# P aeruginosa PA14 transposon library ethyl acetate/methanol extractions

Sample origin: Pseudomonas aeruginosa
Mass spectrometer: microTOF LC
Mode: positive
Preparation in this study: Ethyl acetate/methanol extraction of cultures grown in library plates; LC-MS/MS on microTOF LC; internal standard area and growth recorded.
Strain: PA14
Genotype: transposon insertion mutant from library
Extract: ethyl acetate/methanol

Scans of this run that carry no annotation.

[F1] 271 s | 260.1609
101.949 110
143.076 279
146.059 377
147.066 165
158.057 106
159.060 106
174.053 236
175.060 999
176.072 102
186.053 204
187.052 79
188.067 208
196.067 146
202.084 75
258.154 201

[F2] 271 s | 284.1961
84.954 58
95.080 79
129.079 49
130.921 86
146.059 147
147.075 63
156.076 68
158.052 75
159.070 545
162.056 77
168.082 63
169.077 49
171.106 63
172.077 184
173.072 70
174.053 65
175.058 175
176.077 84
183.072 58
184.076 617
185.083 233
186.056 468
188.070 70
198.100 61
199.087 58
200.068 70
211.117 77
213.085 70
214.085 68
216.110 61
246.025 77
284.200 999

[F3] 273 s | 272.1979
130.066 17
146.061 11
158.061 13
159.067 349
160.071 38
168.079 22
172.075 239
173.083 44
184.076 219
185.082 126
186.092 33
188.076 14
198.088 16
270.184 347
272.201 999

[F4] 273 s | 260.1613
107.064 43
118.057 46
146.055 100
147.078 48
159.060 63
160.066 52
162.064 63
175.060 420
176.060 61
186.059 136
187.060 71
188.068 39
189.076 114
201.079 43
217.922 48
225.046 45
243.193 43
258.148 116
260.164 999

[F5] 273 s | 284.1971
127.966 42
132.087 34
137.138 48
147.068 48
159.071 120
160.058 43
161.044 56
162.048 40
168.078 59
169.085 34
172.065 34
174.048 119
175.064 119
176.068 35
184.076 233
185.079 149
186.050 361
187.052 34
188.073 40
189.077 47
192.063 77
198.085 59
199.089 29
201.079 31
214.118 50
216.879 45
230.124 53
234.935 50
266.115 31
284.201 999

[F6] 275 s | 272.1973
130.073 9
139.063 10
144.084 9
145.049 10
146.057 20
158.063 20
159.068 303
160.069 49
162.056 12
168.081 50
172.076 151
173.081 29
174.090 16
175.064 58
177.034 11
182.084 14
184.075 239
185.083 67
186.090 63
196.076 11
198.095 10
201.079 12
214.128 13
270.183 217
272.200 999

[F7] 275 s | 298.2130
159.066 700
160.074 138
161.076 33
172.075 511
173.081 189
175.063 24
183.062 52
184.077 100
185.080 79
186.090 147
196.076 44
197.111 22
198.087 47
199.092 27
210.088 129
211.098 27
212.103 25
213.113 25
224.103 38
225.117 30
226.124 27
239.934 32
253.144 24
271.077 22
296.200 193
298.217 999

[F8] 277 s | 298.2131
145.049 45
146.049 46
157.088 41
158.056 87
159.067 999
160.069 194
167.077 40
172.076 936
173.083 161
175.063 54
176.062 77
181.059 40
183.069 107
184.078 109
185.081 135
186.087 38
194.900 59
196.076 64
198.092 130
199.098 109
210.088 147
211.097 135
219.950 69
224.110 43
225.037 51
226.051 38
227.097 41
228.128 56
244.228 38
245.106 45
248.993 43
265.024 43
267.003 71
270.007 49
270.930 51
296.199 600

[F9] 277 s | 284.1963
119.070 92
130.058 92
143.075 100
146.059 405
147.065 249
156.083 96
157.088 89
158.056 164
159.064 391
163.895 139
164.933 107
168.081 174
172.078 516
173.085 149
174.054 213
175.062 757
176.074 89
177.093 114
184.074 580
185.077 650
186.057 999
187.060 89
188.074 412
190.045 128
198.087 299
199.096 89
200.076 153
201.079 100
202.084 100
213.074 131
215.979 135
242.945 121
254.179 92
255.951 117
258.168 110
269.913 131

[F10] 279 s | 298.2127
159.067 676
160.072 73
172.075 519
173.080 82
176.066 34
183.065 53
184.076 99
185.083 61
186.090 62
196.076 48
198.091 89
199.096 26
210.091 37
211.098 29
224.099 22
225.107 40
296.201 241
298.217 999

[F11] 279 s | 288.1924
110.073 40
129.064 44
130.066 35
132.051 38
145.057 38
146.060 141
147.062 184
148.074 42
159.066 296
162.048 33
166.081 62
169.101 45
172.080 159
174.050 100
175.062 999
176.068 120
186.055 676
187.063 97
188.069 406
189.069 65
191.092 49
191.807 40
192.067 52
200.076 117
201.070 90
202.090 59
204.110 37
205.049 59
216.096 54
235.228 74
244.129 65
270.175 42
285.204 54
286.193 934

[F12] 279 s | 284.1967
104.026 49
117.048 37
119.077 43
132.080 45
146.056 259
147.062 37
152.017 59
158.061 61
159.067 230
168.078 88
170.098 49
171.072 53
172.076 230
173.095 45
174.052 82
175.061 410
175.857 45
176.069 100
182.098 53
184.076 353
185.082 220
185.970 65
186.056 715
187.052 39
188.074 112
189.085 102
198.089 73
199.082 43
200.067 161
202.084 177
203.088 53
213.076 37
214.091 100
215.184 51
268.167 41
284.200 999

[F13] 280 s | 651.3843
93.064 73
95.086 62
111.038 87
111.118 62
113.062 65
116.077 54
129.054 60
135.118 97
145.049 95
151.044 76
153.053 79
153.127 999
154.136 68
171.061 108
171.138 433
172.140 62
185.069 73
211.145 73
221.075 87
239.090 111
248.169 54
275.105 84
294.121 87
341.271 60
420.336 54
424.016 92
442.470 95
457.055 73

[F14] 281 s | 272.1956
158.057 105
159.070 999
160.078 87
172.077 472
173.083 138
175.063 183
184.075 839
185.083 481
186.092 325
187.078 138
188.063 234
198.099 371
202.088 110
223.948 142
229.998 115
240.942 147
254.241 160
270.102 183
270.186 798

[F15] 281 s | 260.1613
134.006 46
146.060 70
147.065 158
159.068 42
161.060 40
175.061 729
176.066 53
186.056 91
188.072 152
207.043 42
242.151 46
254.942 65
258.142 68
260.163 999

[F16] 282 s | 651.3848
83.050 83
101.063 69
107.080 83
111.112 94
135.117 177
136.110 100
139.071 74
147.052 89
153.056 163
153.126 776
154.131 86
155.137 103
171.063 77
171.138 999
172.145 46
199.060 92
217.058 132
231.082 72
239.093 120
257.110 92
275.111 57
293.072 57
323.264 80
341.284 57
359.284 72
388.263 69
388.954 57
490.953 54
534.164 80
549.490 60
558.778 94
570.531 112
632.961 54

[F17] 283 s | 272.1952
118.064 203
142.063 203
147.068 269
156.076 142
158.065 132
159.065 684
159.970 96
160.066 289
172.076 370
173.070 157
175.061 86
176.063 177
184.073 720
185.086 345
186.085 167
188.069 86
189.071 157
198.090 218
202.102 122
203.055 203
270.184 999

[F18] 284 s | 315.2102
128.103 246
132.043 246
145.080 203
146.060 449
149.061 290
158.062 217
159.068 521
160.075 282
172.075 854
174.044 224
175.066 695
176.074 405
183.072 174
185.000 253
186.086 195
188.070 376
194.091 195
197.086 297
198.090 478
203.028 166
211.099 282
213.048 181
225.043 217
227.088 275
231.131 188
238.131 217
254.170 188
263.118 297
272.201 203
294.176 181
296.202 391
297.322 246
312.221 268
312.311 275
313.235 724
315.211 999

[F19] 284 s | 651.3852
95.088 108
97.067 55
129.050 116
135.114 382
153.126 999
154.135 111
167.060 55
171.063 72
171.138 700
172.147 127
185.087 66
189.151 271
195.069 125
217.067 72
239.096 163
240.116 69
257.105 55
293.116 227
327.115 77
336.029 55
346.176 83
355.885 113
364.060 86
424.949 55
435.087 53
495.937 113

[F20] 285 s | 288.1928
146.060 30
147.067 75
159.064 25
172.076 19
174.054 19
175.062 495
176.066 44
186.055 79
187.060 17
188.070 72
189.076 25
190.082 15
286.193 123
288.197 999

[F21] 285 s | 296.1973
103.034 72
145.053 136
146.065 88
151.036 69
159.068 619
160.080 76
168.075 48
171.815 88
172.074 485
173.085 173
183.069 141
184.079 270
185.080 305
186.081 145
196.080 113
197.077 72
198.087 191
199.094 78
200.104 58
210.091 404
211.096 136
212.100 95
213.085 62
222.083 65
224.111 55
225.114 108
226.124 42
246.105 69
249.064 69
270.186 51
296.199 999

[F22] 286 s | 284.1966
100.909 69
118.071 49
132.036 53
146.060 245
147.092 67
155.050 62
158.065 38
159.067 130
162.056 44
167.069 45
172.079 183
173.078 53
174.053 85
175.062 508
176.068 174
184.071 120
185.083 38
186.056 999
188.072 143
189.084 44
192.054 40
199.069 53
200.065 158
201.076 127
211.117 34
214.119 38
215.081 36
226.081 34
229.100 38
248.139 47
284.200 221

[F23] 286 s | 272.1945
154.059 136
159.078 114
166.032 244
168.084 125
172.072 369
173.091 96
175.072 448
182.099 216
184.077 778
185.081 261
186.081 142
198.090 114
200.095 193
215.128 125
270.184 999

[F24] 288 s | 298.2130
120.025 27
133.012 21
158.043 11
159.066 157
160.075 15
168.084 32
172.074 212
173.083 64
174.078 24
183.063 16
184.077 197
185.081 234
186.085 60
187.096 13
188.082 17
196.068 18
197.074 18
198.084 31
199.096 16
200.075 18
207.053 19
209.085 18
210.090 19
212.100 18
213.113 19
214.089 12
217.067 12
221.115 12
238.003 12
256.125 18
263.108 25
267.125 15
269.171 14
296.199 90
298.217 999

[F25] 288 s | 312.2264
120.077 188
128.010 221
130.066 238
139.003 262
145.046 172
146.057 172
158.057 164
158.113 246
159.070 975
160.084 221
161.076 238
172.076 655
173.070 188
174.044 164
175.060 999
184.074 328
184.143 262
185.090 172
187.087 164
192.063 311
193.041 221
196.077 172
198.090 311
199.103 352
210.085 246
211.089 180
221.105 270
225.114 172
240.181 172
245.106 672
254.170 180
272.191 270
299.061 188
310.218 631

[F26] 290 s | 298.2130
144.050 17
145.050 17
159.066 260
160.080 24
168.076 64
170.065 18
172.075 241
173.078 35
180.075 21
183.063 42
184.075 558
185.084 219
186.089 58
187.098 30
198.088 74
199.058 19
248.039 20
248.993 17
296.200 45
298.217 999

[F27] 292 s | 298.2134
145.049 14
146.054 16
158.059 20
159.068 287
160.074 57
168.080 54
172.074 241
173.077 39
183.061 17
184.075 447
185.083 182
186.090 51
198.090 84
210.090 19
211.099 14
242.151 21
296.200 41
298.217 999

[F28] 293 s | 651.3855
71.047 67
107.084 79
111.045 250
111.105 69
129.054 104
135.117 389
153.126 919
154.134 164
159.060 67
171.052 124
171.138 999
172.136 216
189.149 77
190.151 55
195.060 74
201.070 99
234.886 94
239.091 121
275.119 104
292.157 69
293.122 82
328.199 64
392.280 52
444.793 50
458.188 57
482.796 97
542.520 87
589.164 50

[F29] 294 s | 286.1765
144.076 43
146.060 133
147.069 35
160.075 60
174.053 75
175.062 633
176.069 105
186.055 999
187.058 146
188.070 341
189.079 83
200.073 102
201.077 63
202.085 122
214.088 62

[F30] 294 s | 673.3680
85.024 133
129.061 58
169.049 98
170.997 52
171.067 67
179.024 79
211.131 129
245.033 154
246.035 79
261.024 64
263.046 73
289.776 67
305.129 110
309.109 58
314.142 73
315.104 679
316.110 110
332.149 56
333.120 135
334.115 81
342.109 58
381.258 999
382.256 125
383.263 52
391.165 83
412.714 56
421.239 54
503.245 303
504.251 100
505.250 81
527.318 340
528.303 85
537.223 166
538.231 62
545.375 52
555.239 64

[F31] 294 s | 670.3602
85.024 317
111.049 112
143.000 92
149.098 95
169.035 101
170.997 112
171.130 181
177.008 98
182.986 95
191.025 135
211.131 248
227.104 95
229.061 98
272.138 98
275.120 147
282.134 98
296.048 95
315.105 999
317.129 92
331.141 130
333.119 141
344.128 112
357.192 132
374.225 98
378.752 98
381.265 743
382.276 144
391.188 98
503.247 613
504.234 150
519.212 98
527.318 314
537.216 184
550.507 107
555.244 127
561.290 230

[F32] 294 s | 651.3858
97.063 33
107.084 43
111.047 38
135.117 228
147.067 41
153.128 999
154.129 82
171.063 48
171.139 862
172.141 143
189.149 82
201.080 41
239.089 83
257.100 41
275.112 59
293.123 60
341.269 50

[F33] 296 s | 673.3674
130.052 69
158.992 112
177.000 82
185.012 69
193.116 82
203.022 112
211.138 239
221.020 69
263.047 94
263.119 135
287.127 75
299.116 73
315.105 981
316.108 171
317.136 100
332.149 67
333.115 232
334.116 135
357.188 190
373.151 155
381.260 999
382.269 151
391.170 108
397.229 82
399.280 75
409.173 100
410.176 77
476.209 75
503.244 573
504.274 73
505.251 67
527.315 269
528.322 120
561.298 122
565.292 82
660.910 90

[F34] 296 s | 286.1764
92.114 24
118.057 17
130.063 16
146.059 114
147.065 83
158.065 18
159.071 22
174.054 51
175.064 500
176.065 60
183.072 16
186.055 497
187.056 128
188.069 200
189.079 35
192.072 16
200.073 49
201.076 41
202.086 95
214.082 53
216.103 25
269.171 17
286.180 999

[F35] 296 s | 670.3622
85.031 68
125.056 81
129.058 139
146.080 116
147.060 100
169.044 174
171.130 106
173.012 110
211.123 103
221.036 168
221.115 103
245.027 97
245.110 116
246.065 77
259.116 106
263.036 100
263.109 87
269.098 81
299.138 71
315.110 567
331.151 87
333.110 171
381.262 999
382.251 164
391.103 132
392.111 110
407.177 81
409.173 139
475.194 113
503.251 203
519.215 81
527.325 213
537.233 103
538.220 81
545.315 84
561.283 113

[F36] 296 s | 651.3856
81.035 48
83.087 31
85.027 138
95.080 37
96.083 40
107.084 63
109.095 43
111.119 59
115.077 52
123.069 35
127.038 43
129.058 59
135.117 230
139.079 31
143.076 32
147.067 55
153.056 39
153.127 999
154.130 122
163.048 53
171.065 118
171.137 799
172.140 113
175.173 41
189.148 68
213.070 65
239.082 97
257.104 75
275.112 58
293.128 74
359.273 39
366.949 37
389.131 39
479.162 37
488.246 36
505.322 38

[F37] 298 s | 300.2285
159.066 204
160.070 33
172.075 267
173.090 33
184.075 179
185.081 136
186.092 81
198.086 23
298.217 573
300.233 999

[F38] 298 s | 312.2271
133.034 72
159.066 400
160.072 111
161.076 65
167.077 70
170.089 77
172.074 568
173.078 70
175.059 149
183.069 91
184.076 310
185.085 120
186.105 195
188.067 383
196.075 193
197.086 106
198.089 226
199.090 82
209.084 67
210.089 380
211.101 147
213.057 67
214.119 67
222.092 96
224.107 77
227.113 84
228.136 72
239.027 70
239.135 67
245.102 87
246.105 67
256.145 79
263.113 99
297.322 82
310.212 999
312.229 727

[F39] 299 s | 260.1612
146.067 78
147.068 150
161.052 69
163.056 55
175.060 508
176.068 89
186.059 89
188.073 64
196.085 58
198.916 80
258.180 72
260.164 999

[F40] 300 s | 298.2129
159.067 192
160.074 24
168.080 33
172.075 198
173.079 22
184.076 374
185.082 234
186.090 75
187.089 17
198.090 51
199.087 14
200.108 14
298.217 999
